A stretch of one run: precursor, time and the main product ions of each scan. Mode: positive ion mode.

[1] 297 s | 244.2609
TOP, over 60%: 244.264
MID, 5 to 25%: 151.004, 153.065, 157.949, 162.065, 164.190, 197.062, 197.999, 225.196, 227.196
LOW, up to 5%: 162.108

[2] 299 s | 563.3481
TOP, over 60%: 561.345
HIGH, 25 to 60%: 173.095, 245.897, 272.247, 337.198, 369.122, 377.203, 465.245, 518.989, 529.102, 545.390, 561.226, 561.301, 563.346

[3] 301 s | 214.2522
TOP, over 60%: 214.252
HIGH, 25 to 60%: 132.983
MID, 5 to 25%: 89.977, 125.984, 133.963, 152.075, 155.108, 171.103, 173.991, 174.982, 195.114, 202.105, 204.791, 212.155

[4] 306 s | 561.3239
TOP, over 60%: 140.066, 200.927, 216.157, 277.149, 279.120, 361.220, 365.689, 373.248, 385.172, 489.704, 503.296, 508.264, 542.396, 559.323

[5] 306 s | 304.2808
TOP, over 60%: 304.283
HIGH, 25 to 60%: 176.111, 267.911, 268.261, 268.292, 286.271, 287.280, 302.263
MID, 5 to 25%: 101.131, 137.135, 170.902, 233.119, 259.121, 265.123

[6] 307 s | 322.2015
TOP, over 60%: 140.038
HIGH, 25 to 60%: 89.051, 160.133, 194.911, 241.012, 247.068, 267.982, 290.197
MID, 5 to 25%: 129.038, 163.110, 197.971, 262.879, 275.042, 281.166

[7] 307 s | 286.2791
TOP, over 60%: 116.112, 119.090, 168.109, 177.164, 227.205, 249.181, 265.253

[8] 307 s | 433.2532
TOP, over 60%: 106.049, 162.012, 234.138, 271.063, 276.186, 305.104, 345.945, 351.213, 374.864, 399.238, 411.183, 430.224, 431.265, 431.683

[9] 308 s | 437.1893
TOP, over 60%: 437.189
HIGH, 25 to 60%: 353.305, 435.268
MID, 5 to 25%: 173.105, 199.002, 205.863, 220.048, 327.955, 341.212, 353.018, 365.179, 379.250, 387.746, 391.675

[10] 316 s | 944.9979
TOP, over 60%: 88.982, 316.920, 371.140, 381.268, 382.268, 488.314, 649.891, 661.275, 677.141, 701.879, 901.929, 902.264, 936.477, 945.004

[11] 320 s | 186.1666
TOP, over 60%: 186.168
HIGH, 25 to 60%: 145.103
MID, 5 to 25%: 99.058, 126.967, 130.037, 133.082, 145.929, 156.138, 168.151, 169.151, 170.024, 170.092, 171.155, 184.153

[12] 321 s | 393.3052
TOP, over 60%: 393.304
HIGH, 25 to 60%: 268.258, 335.298, 391.210
MID, 5 to 25%: 126.049, 135.084, 150.027, 191.161, 227.064, 333.165, 355.080, 360.123, 369.910, 373.240

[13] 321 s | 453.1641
TOP, over 60%: 453.165
MID, 5 to 25%: 121.105, 125.103, 246.996, 252.266, 319.156, 337.082, 362.169, 371.243, 379.269, 413.264, 434.196, 451.204, 451.242

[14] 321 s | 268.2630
TOP, over 60%: 268.263
MID, 5 to 25%: 78.105, 107.086, 125.101, 147.030, 149.100, 152.072, 207.015, 212.120, 221.186, 247.225, 247.904, 248.092, 266.138

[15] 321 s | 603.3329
TOP, over 60%: 415.235
HIGH, 25 to 60%: 227.132, 254.154, 397.215, 398.210, 398.391, 567.300, 585.330
MID, 5 to 25%: 285.124, 315.095, 327.865, 349.965, 355.043, 569.350

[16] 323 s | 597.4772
TOP, over 60%: 310.237
MID, 5 to 25%: 81.103, 209.113, 225.047, 225.083, 250.918, 253.935, 310.144, 318.168, 318.900, 336.935, 454.970, 594.383, 595.305

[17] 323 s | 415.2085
TOP, over 60%: 119.085
HIGH, 25 to 60%: 97.029, 135.080, 189.969, 217.082, 219.110, 247.096, 355.028, 368.736, 371.237, 373.259, 374.249, 413.263, 415.207

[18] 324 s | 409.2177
TOP, over 60%: 409.217
HIGH, 25 to 60%: 123.046, 370.178, 380.208, 407.236
MID, 5 to 25%: 103.041, 257.885, 262.986, 272.974, 277.202, 279.969, 343.237, 371.240, 407.186

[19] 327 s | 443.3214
TOP, over 60%: 443.320
HIGH, 25 to 60%: 203.006, 238.021, 266.206, 273.102, 283.091, 289.136, 309.125, 337.169, 383.155, 388.962, 410.376, 437.220, 441.291

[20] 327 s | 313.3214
TOP, over 60%: 132.983, 163.145, 196.146, 229.023, 239.159, 257.266, 268.098, 294.276, 313.318
HIGH, 25 to 60%: 131.952, 142.977, 205.997, 277.222, 279.230

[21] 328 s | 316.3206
TOP, over 60%: 316.320
MID, 5 to 25%: 135.004, 183.972, 244.149, 251.193, 258.116, 263.240, 264.951, 281.262, 311.846, 314.099
LOW, up to 5%: 311.821

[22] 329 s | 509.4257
TOP, over 60%: 266.207
HIGH, 25 to 60%: 267.215
MID, 5 to 25%: 121.068, 125.097, 198.111, 248.955, 256.813, 266.168, 267.150, 267.184, 331.109, 391.171, 445.990, 507.294

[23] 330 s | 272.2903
TOP, over 60%: 128.961, 132.967, 144.060, 158.958, 211.165, 255.195, 272.293
HIGH, 25 to 60%: 110.108, 135.015, 267.211, 270.310

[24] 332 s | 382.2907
TOP, over 60%: 382.293
HIGH, 25 to 60%: 165.964, 280.259, 282.278
MID, 5 to 25%: 124.948, 132.106, 148.084, 156.983, 193.112, 274.795, 288.136, 312.887, 339.237, 365.228

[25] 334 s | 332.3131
TOP, over 60%: 149.061
HIGH, 25 to 60%: 97.068, 105.039, 232.916, 274.983, 287.208, 303.115, 311.031, 315.238, 329.759
MID, 5 to 25%: 149.042, 227.058, 296.287, 330.157

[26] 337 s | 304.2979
TOP, over 60%: 304.298
MID, 5 to 25%: 91.058, 134.099, 136.116, 136.927, 162.103, 173.090, 195.061, 212.238, 214.122, 237.880, 285.282, 289.113, 295.219

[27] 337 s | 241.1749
TOP, over 60%: 241.174
HIGH, 25 to 60%: 160.955, 171.087, 181.127, 182.087, 199.126, 209.108, 223.132, 239.150
MID, 5 to 25%: 219.195, 221.192

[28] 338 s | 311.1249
TOP, over 60%: 311.125
HIGH, 25 to 60%: 142.940
MID, 5 to 25%: 105.909, 115.136, 130.010, 134.941, 142.124, 155.108, 163.166, 211.240, 293.205, 305.382, 309.121, 309.198

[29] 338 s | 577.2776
TOP, over 60%: 311.123
HIGH, 25 to 60%: 313.127
MID, 5 to 25%: 142.939, 149.047, 152.079, 186.850, 214.168, 249.099, 302.730, 310.792, 312.130, 574.336, 575.334, 575.352

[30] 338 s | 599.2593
TOP, over 60%: 599.265
HIGH, 25 to 60%: 311.127
MID, 5 to 25%: 142.940, 151.109, 189.166, 312.127, 337.277, 340.279, 358.083, 446.036, 571.322, 596.335, 597.314, 597.360

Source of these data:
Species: Homo sapiens
MS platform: maXis
Sample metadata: method: electrospray ionization (positive), C18 reverse phase, maXis Impact; extract: ethanol-water (1:1); clinical group: healthy; material: skin swab
Dataset: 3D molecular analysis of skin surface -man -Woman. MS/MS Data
